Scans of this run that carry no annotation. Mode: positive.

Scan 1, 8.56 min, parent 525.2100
101.056 662
101.066 202
135.085 166
137.070 264
151.041 166
188.148 257
189.096 202
203.146 215
234.143 264
263.133 184
269.218 999
275.142 386
284.151 336
284.165 620
285.162 527
292.132 166
300.222 172
319.195 245
320.215 300
335.233 184
343.095 208
351.180 239
398.169 362
402.227 208
407.192 429
449.172 319
497.210 282
507.287 607

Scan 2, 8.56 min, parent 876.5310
133.088 261
177.119 79
219.132 98
225.132 46
269.151 79
279.159 49
281.191 53
286.147 72
292.031 47
295.162 75
313.179 110
320.164 49
353.223 77
363.243 67
401.225 53
459.259 60
521.177 65
770.394 114
813.231 84
827.867 51
832.270 95
858.396 74
859.501 77
859.531 122
860.447 58
860.510 316
860.560 60
876.536 999

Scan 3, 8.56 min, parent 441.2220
105.076 156
117.076 60
126.071 103
147.084 94
154.043 106
183.992 94
186.099 175
188.123 98
192.105 60
201.088 60
217.117 101
270.154 65
277.171 67
277.857 62
325.153 223
325.275 65
336.282 77
363.169 84
368.270 62
380.278 65
382.169 67
399.286 62
401.173 999
405.271 65
413.296 72
414.808 65
423.217 106
441.223 445

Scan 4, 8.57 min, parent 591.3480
119.092 999
157.089 474
165.102 562
212.134 375
243.148 362
262.131 400
263.167 412
291.149 699
319.097 412
349.135 450
387.200 450
426.236 425
431.197 375
448.222 462
458.957 387
462.293 387
480.320 362
491.302 425
503.315 500
508.075 362
513.332 362
528.784 500
548.212 437
551.357 624
552.809 462
555.239 549
562.323 624
564.284 412

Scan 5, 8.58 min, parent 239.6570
88.076 254
102.092 209
116.107 81
200.201 999

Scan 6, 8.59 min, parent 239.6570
88.076 225
102.092 185
116.108 71
200.201 999

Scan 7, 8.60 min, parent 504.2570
159.085 50
257.157 55
271.134 340
275.167 335
285.145 57
303.159 843
309.114 93
321.156 168
331.157 374
332.163 95
335.186 369
336.189 55
337.108 50
340.120 57
345.168 70
363.181 999
363.202 129
364.180 124
364.195 64
367.217 113
391.247 56
395.218 85
427.243 47
429.241 95
441.263 85
444.206 58
477.218 50
477.269 120

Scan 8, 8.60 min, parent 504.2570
138.103 42
271.130 69
275.160 124
275.175 100
300.142 42
303.162 879
304.156 61
304.167 86
307.199 48
331.151 210
331.168 162
332.161 81
335.185 252
336.182 84
336.197 75
363.180 999
363.206 56
364.187 54
367.225 118
395.214 45
411.241 43
487.281 102

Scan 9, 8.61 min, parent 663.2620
299.702 53
343.133 999
344.140 108

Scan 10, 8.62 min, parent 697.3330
89.062 205
115.087 401
187.145 278
189.131 254
227.091 557
295.151 581
338.187 319
341.125 360
377.265 458
378.239 213
381.200 409
397.106 516
425.216 246
449.287 237
476.671 221
521.100 213
537.260 237
551.966 237
563.124 409
574.322 237
593.301 229
603.422 254
612.397 426
614.844 999
637.370 237
657.270 377
679.268 229
680.388 221

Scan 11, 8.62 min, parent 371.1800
81.072 108
133.105 141
135.115 171
135.123 287
145.102 106
149.098 96
163.109 145
163.117 279
163.150 281
173.102 165
173.132 99
174.139 96
177.124 315
177.135 159
191.083 101
191.109 169
191.145 999
192.144 101
198.145 111
204.115 115
205.124 301
219.138 537
221.100 120
224.174 94
251.151 104
251.168 366
252.139 142
317.258 125

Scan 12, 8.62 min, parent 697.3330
135.075 289
136.069 272
136.115 256
188.103 248
192.047 314
209.085 248
213.096 999
257.150 281
282.189 239
293.182 256
295.141 322
299.145 404
352.113 314
358.162 388
378.684 281
393.252 371
436.200 248
478.529 792
490.050 281
493.261 297
563.263 248
578.238 512
592.596 330
606.323 281
610.957 256
636.389 347
657.280 570
691.728 314

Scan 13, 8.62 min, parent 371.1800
67.052 57
119.083 57
135.110 58
135.120 242
149.139 152
163.104 58
163.117 201
163.147 166
163.156 175
173.130 187
173.135 71
175.124 87
191.107 68
191.144 999
201.127 99
205.122 150
219.138 649
220.143 64
223.167 163
233.129 58
245.116 73
251.164 248
252.163 53
257.190 61
261.128 64
270.190 63
279.232 74
330.210 63

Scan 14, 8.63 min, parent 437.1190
89.059 139
93.072 182
111.065 268
119.087 182
121.106 225
131.088 201
169.157 239
170.111 282
193.166 172
196.072 167
209.094 239
251.972 167
265.161 162
277.151 148
296.120 143
309.156 220
313.085 158
323.231 172
351.197 296
354.098 162
355.134 234
356.149 239
363.183 229
366.231 210
381.287 167
394.261 143
397.662 999
419.721 143

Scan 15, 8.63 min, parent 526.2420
89.060 122
105.082 126
115.074 104
152.106 96
173.105 379
212.201 93
241.122 193
244.146 122
257.141 126
258.142 104
271.140 160
273.186 137
280.149 104
284.299 96
301.034 100
362.120 111
382.171 108
384.121 256
395.207 115
410.293 134
419.352 96
423.172 104
424.727 100
432.747 96
440.243 111
463.191 100
490.769 130
526.244 999

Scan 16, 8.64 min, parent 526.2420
105.069 999
133.083 235
133.090 470
133.097 262
142.061 195
155.105 423
155.117 248
163.081 208
167.129 275
175.101 268
180.112 188
187.112 248
233.161 617
276.235 201
302.216 302
365.113 188
366.213 201
379.168 288
396.233 215
421.227 255
424.197 188
449.288 382
453.180 188
483.271 275
486.261 429
508.327 262
509.319 329
526.248 367

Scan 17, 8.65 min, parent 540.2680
392.703 999

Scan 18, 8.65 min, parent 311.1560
107.083 259
108.085 196
109.105 354
113.078 310
121.108 221
124.057 266
129.066 190
130.088 272
133.105 213
135.084 190
135.118 487
137.103 367
145.101 379
147.114 228
149.146 291
155.106 240
155.112 196
172.131 202
173.127 258
173.135 571
181.091 379
186.137 278
191.141 999
219.135 506
220.147 253
238.125 234
251.166 613
294.177 209

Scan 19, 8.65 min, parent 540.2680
540.289 999

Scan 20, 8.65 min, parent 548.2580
98.096 314
102.071 441
105.064 627
123.083 325
125.101 662
181.140 325
217.130 302
249.120 395
257.016 314
266.134 407
268.127 743
281.137 546
299.143 569
307.185 430
319.155 604
333.191 360
337.217 999
345.167 929
393.219 325
414.177 592
419.192 534
431.232 395
443.670 325
461.157 558
507.250 418
508.143 441
508.266 500
531.340 325

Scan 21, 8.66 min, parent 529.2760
121.064 128
131.092 72
133.088 87
144.079 89
166.096 87
209.120 65
222.129 97
225.141 65
231.188 72
235.136 93
245.120 80
249.141 100
260.176 65
261.117 126
270.150 65
310.229 93
331.157 76
365.113 999
366.112 137
366.873 67
407.106 76
434.257 65
447.103 80
473.134 72
511.466 100
514.795 102
527.225 78
529.282 596

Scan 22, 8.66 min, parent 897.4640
271.011 9
379.188 10
428.182 9
445.158 12
459.214 9
491.335 11
498.310 11
561.306 8
562.306 15
563.298 11
581.266 9
587.400 9
597.712 11
600.789 9
606.201 14
620.276 31
623.956 10
646.007 10
651.432 9
725.292 9
773.382 10
779.978 11
800.083 20
809.445 9
815.505 9
878.520 9
889.540 23
897.462 999

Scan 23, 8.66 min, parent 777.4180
90.068 14
165.119 16
207.074 18
250.167 21
297.136 31
309.205 14
335.194 21
343.133 40
344.147 21
401.162 22
405.189 27
405.727 15
421.314 41
430.194 14
434.701 14
437.165 20
512.669 22
533.986 15
709.309 16
727.184 15
736.383 15
737.266 18
737.315 16
741.923 19
759.350 21
759.424 28
769.936 14
777.429 999

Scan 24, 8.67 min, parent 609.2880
239.104 216
286.109 209
297.163 506
309.217 223
321.129 230
322.182 223
350.199 223
353.175 236
396.324 250
425.334 202
438.204 257
451.134 216
460.224 999
460.717 317
460.732 303
467.347 216
472.286 223
486.239 209
507.111 250
518.884 223
535.323 310
540.311 263
544.305 344
556.237 250
562.295 432
569.188 331
569.262 243
601.318 270

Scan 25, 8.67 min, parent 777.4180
123.081 615
187.089 980
199.095 577
258.184 577
263.225 692
320.223 577
341.322 807
383.213 730
402.220 653
495.524 903
553.284 922
579.322 961
611.257 865
618.821 634
619.236 577
626.757 730
635.234 653
666.418 769
702.856 596
708.368 577
717.412 999
718.652 634
736.411 577
737.348 563
743.261 577
748.902 577
750.829 730
751.298 961

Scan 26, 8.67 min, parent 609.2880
99.086 389
119.089 752
121.068 584
174.151 415
175.152 727
221.104 428
246.132 454
307.158 415
390.211 506
391.278 415
392.218 454
396.085 428
409.306 545
426.250 584
433.287 649
438.735 519
439.302 428
458.224 493
475.331 480
476.334 999
503.345 571
515.243 480
519.338 519
549.381 428
573.248 441
581.309 402
582.697 480
600.884 467

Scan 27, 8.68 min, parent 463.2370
89.055 209
103.060 294
105.071 607
121.064 702
122.070 196
187.126 196
233.126 320
250.173 372
260.070 215
264.106 248
264.179 418
307.237 300
329.185 242
335.225 242
337.118 424
341.105 405
345.200 202
362.661 392
375.282 242
375.303 235
382.164 255
410.236 248
418.287 261
419.291 255
420.266 248
423.206 999
435.270 268
446.300 294

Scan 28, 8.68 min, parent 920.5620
89.062 18
105.069 14
121.067 28
133.088 66
175.095 12
175.105 17
177.111 64
193.125 17
209.127 37
221.135 22
255.159 14
265.172 30
266.167 13
269.155 37
313.180 29
353.213 28
385.234 16
525.807 19
573.353 16
646.585 14
682.883 12
706.693 13
861.450 13
903.518 76
903.546 136
904.510 24
904.534 74
920.560 999

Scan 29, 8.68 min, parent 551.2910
85.070 231
105.071 249
105.081 260
109.111 295
133.085 231
144.078 220
158.042 249
193.079 208
204.105 335
219.109 243
225.094 208
226.118 302
241.150 203
248.129 266
323.142 243
348.202 301
350.245 208
353.196 272
363.193 208
378.028 330
384.285 197
416.286 243
425.255 197
463.344 220
526.271 231
533.307 214
534.390 283
551.289 999

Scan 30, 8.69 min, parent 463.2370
105.070 999
106.077 152
119.092 151
121.066 290
136.060 185
147.084 280
147.091 155
165.104 298
174.064 147
187.124 147
217.164 170
238.254 162
276.196 154
288.160 154
337.112 234
341.108 366
342.309 219
344.124 143
351.200 143
359.268 143
361.309 196
375.209 151
375.261 157
381.163 154
402.309 173
423.204 256
434.228 158
445.300 196

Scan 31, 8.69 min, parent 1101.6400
417.244 595
511.258 941
547.597 461
634.390 692
691.389 557
749.239 826
767.072 403
778.879 403
803.875 403
805.644 442
829.541 442
835.443 480
864.641 461
913.016 480
915.654 500
930.326 461
952.509 999
953.936 461
967.184 692
1019.934 461
1026.988 423
1036.217 807
1041.391 461
1055.272 500
1083.524 768
1083.900 423
1094.136 442
1097.199 423

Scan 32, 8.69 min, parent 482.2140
105.078 285
121.065 724
145.067 318
165.053 351
184.116 461
223.131 362
225.125 593
271.135 406
293.264 428
294.239 999
306.198 362
310.163 505
311.291 483
314.031 384
336.094 582
343.130 505
346.217 296
360.084 296
381.277 790
384.162 593
391.255 373
400.126 296
401.170 285
417.142 362
423.197 516
434.264 340
441.216 538
442.239 285

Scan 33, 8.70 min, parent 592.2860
71.047 574
97.069 482
105.082 505
133.088 356
139.080 299
155.098 333
162.106 563
165.092 344
165.128 333
291.172 310
293.149 471
349.195 999
368.228 827
378.712 505
388.249 563
401.315 356
412.707 528
446.244 333
503.308 379
508.285 586
533.260 571
534.233 322
535.293 322
547.342 344
550.135 769
564.699 448
575.327 839
582.604 436

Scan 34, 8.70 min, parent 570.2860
73.031 333
89.060 692
121.065 316
123.082 453
124.092 282
133.087 999
146.105 828
155.088 265
184.110 248
219.106 307
231.128 239
233.163 367
268.174 256
276.201 316
289.217 572
291.156 282
343.124 333
368.253 362
375.701 307
410.236 248
456.248 512
471.210 316
542.275 307
545.828 265
546.356 410
550.900 307
552.340 384
570.285 710

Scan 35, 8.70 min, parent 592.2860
77.041 484
112.119 484
123.971 391
146.073 350
146.986 340
150.069 350
240.105 340
259.186 391
274.991 741
276.159 319
291.127 391
305.129 340
311.135 350
322.205 412
329.132 999
336.173 350
376.287 484
393.106 340
435.961 535
441.866 309
455.777 340
462.238 639
463.244 484
469.009 432
494.315 463
508.271 340
551.359 432
584.278 340

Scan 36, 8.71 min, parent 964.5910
89.061 43
105.065 17
133.089 59
177.109 43
219.138 35
225.113 21
247.164 19
255.174 24
269.152 35
309.189 26
313.182 41
397.262 29
405.244 26
441.286 19
445.277 21
469.081 19
621.351 22
764.410 25
905.275 30
920.864 28
926.042 30
943.414 23
947.556 170
948.535 28
948.578 74
949.896 25
959.147 18
964.579 999

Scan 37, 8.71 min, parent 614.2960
208.142 342
230.112 369
246.159 383
264.168 369
278.172 520
343.240 561
383.130 369
423.192 369
425.334 383
427.695 520
437.276 356
438.217 999
454.227 438
460.282 438
474.256 479
488.163 356
509.131 561
511.321 356
512.257 657
555.424 452
565.360 383
573.182 431
585.822 397
592.284 369
592.791 766
593.320 630
596.355 383
605.840 424

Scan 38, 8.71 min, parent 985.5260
139.923 12
261.130 16
293.113 14
436.201 14
484.248 15
491.343 14
530.266 22
606.335 14
667.331 18
712.926 21
714.548 12
714.715 11
718.436 22
752.388 14
775.814 13
824.414 18
837.473 13
840.758 31
850.452 15
864.257 11
904.255 22
933.829 13
939.393 12
971.844 13
977.205 33
978.009 31
980.369 18
985.511 999

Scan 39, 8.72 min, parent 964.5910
89.058 39
89.064 46
133.085 55
177.115 50
251.129 23
265.173 24
305.162 16
307.171 19
310.195 18
353.224 34
399.219 16
448.130 16
573.339 25
677.316 16
765.600 26
792.849 24
832.157 27
859.506 19
873.330 17
906.380 16
920.210 27
923.481 18
947.559 188
948.026 16
948.541 22
948.573 64
950.168 18
964.578 999

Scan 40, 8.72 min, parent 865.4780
174.044 17
308.084 19
411.141 23
413.133 27
465.253 25
490.304 22
503.274 17
512.262 17
530.279 53
551.268 25
606.313 22
609.959 26
614.318 42
629.808 18
638.222 16
649.337 18
653.794 28
675.689 22
712.198 19
722.882 18
732.016 16
752.611 33
820.304 24
825.416 19
847.545 37
848.562 22
856.509 18
865.488 999

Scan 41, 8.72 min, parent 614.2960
105.069 398
124.077 255
193.125 449
209.128 285
210.124 245
227.124 245
236.143 377
295.710 245
302.215 275
428.177 245
469.312 428
474.237 285
482.329 245
496.247 510
513.275 337
515.115 255
527.265 255
532.206 265
537.703 255
553.319 255
555.303 449
570.289 999
573.300 245
587.728 306
594.311 255
597.305 265
597.362 530
605.839 357

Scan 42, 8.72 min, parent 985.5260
279.165 13
377.424 21
442.260 24
487.386 21
524.251 16
568.254 13
573.014 14
576.216 14
576.391 13
582.181 24
637.374 13
661.297 13
685.395 14
693.043 15
747.444 13
765.890 14
776.833 13
807.310 27
817.503 17
833.450 40
866.148 17
866.374 13
867.455 30
907.248 21
959.058 14
968.266 26
976.816 17
985.519 999

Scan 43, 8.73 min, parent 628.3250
628.342 999

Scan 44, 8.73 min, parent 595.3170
89.059 290
135.083 167
138.104 315
189.166 197
208.095 173
210.121 185
229.055 530
237.145 179
247.141 259
253.146 290
265.209 179
267.068 185
272.136 185
277.189 321
291.182 210
291.204 475
293.170 222
300.678 432
317.204 315
390.181 234
417.865 271
446.848 203
485.300 228
504.294 234
511.258 234
536.346 321
559.313 222
595.320 999

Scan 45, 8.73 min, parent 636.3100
123.047 174
133.085 273
194.091 174
209.170 174
235.135 180
245.165 230
261.119 379
370.152 217
376.160 180
381.162 341
411.276 248
415.290 186
467.262 205
490.336 199
502.160 347
504.248 230
504.743 205
517.319 211
520.326 199
537.796 316
541.245 298
555.954 261
578.316 279
583.364 261
596.250 254
606.822 273
614.308 924
622.339 999

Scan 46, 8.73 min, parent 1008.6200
117.095 14
133.089 13
134.088 25
134.097 16
135.087 22
163.088 20
177.121 33
223.117 12
225.138 12
297.184 17
325.167 18
359.228 16
402.182 14
435.277 16
442.307 13
622.376 14
633.162 12
667.393 16
701.310 17
819.133 12
861.747 18
926.131 14
982.561 13
990.599 13
991.590 87
992.585 26
992.643 12
1008.611 999

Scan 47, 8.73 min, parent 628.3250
455.272 999
610.360 933

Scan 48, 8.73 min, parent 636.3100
89.059 568
105.068 827
111.084 517
132.051 947
137.097 672
220.096 534
248.170 982
269.111 999
292.128 517
303.232 689
311.106 568
329.108 603
379.122 431
404.105 517
408.193 482
419.266 551
429.277 723
435.240 930
469.891 723
489.773 517
493.774 500
518.286 689
536.274 500
551.284 465
600.424 431
606.833 603
614.318 717
615.336 896

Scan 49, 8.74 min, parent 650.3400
105.080 999
271.167 522
343.129 725
355.953 619
509.360 486
589.357 627
617.775 566
632.294 433

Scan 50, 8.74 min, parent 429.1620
93.068 203
97.072 472
97.101 167
135.084 289
173.067 320
178.933 538
193.090 243
200.029 375
218.160 239
227.146 188
245.155 999
245.168 201
246.155 307
246.975 441
253.018 203
255.099 178
273.152 649
277.190 315
299.139 264
305.157 259
305.178 888
306.178 208
333.171 299
337.198 223
337.215 259
347.120 315
347.182 328
394.269 183

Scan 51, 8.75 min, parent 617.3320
99.046 454
129.049 597
193.127 493
196.130 584
211.128 363
213.151 389
256.131 389
281.160 622
308.260 363
309.130 363
346.168 376
396.212 428
447.247 428
458.251 428
468.122 363
472.800 636
473.960 675
491.092 415
493.319 376
497.724 610
514.210 363
531.135 857
554.658 999
564.756 610
574.300 363
598.263 363
599.325 376
609.272 376

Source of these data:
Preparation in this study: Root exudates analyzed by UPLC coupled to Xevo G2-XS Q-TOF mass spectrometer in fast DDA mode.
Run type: pooled QC
Data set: CoverCrop RootExudates LCMS/MS DDA
Tags: cover crops
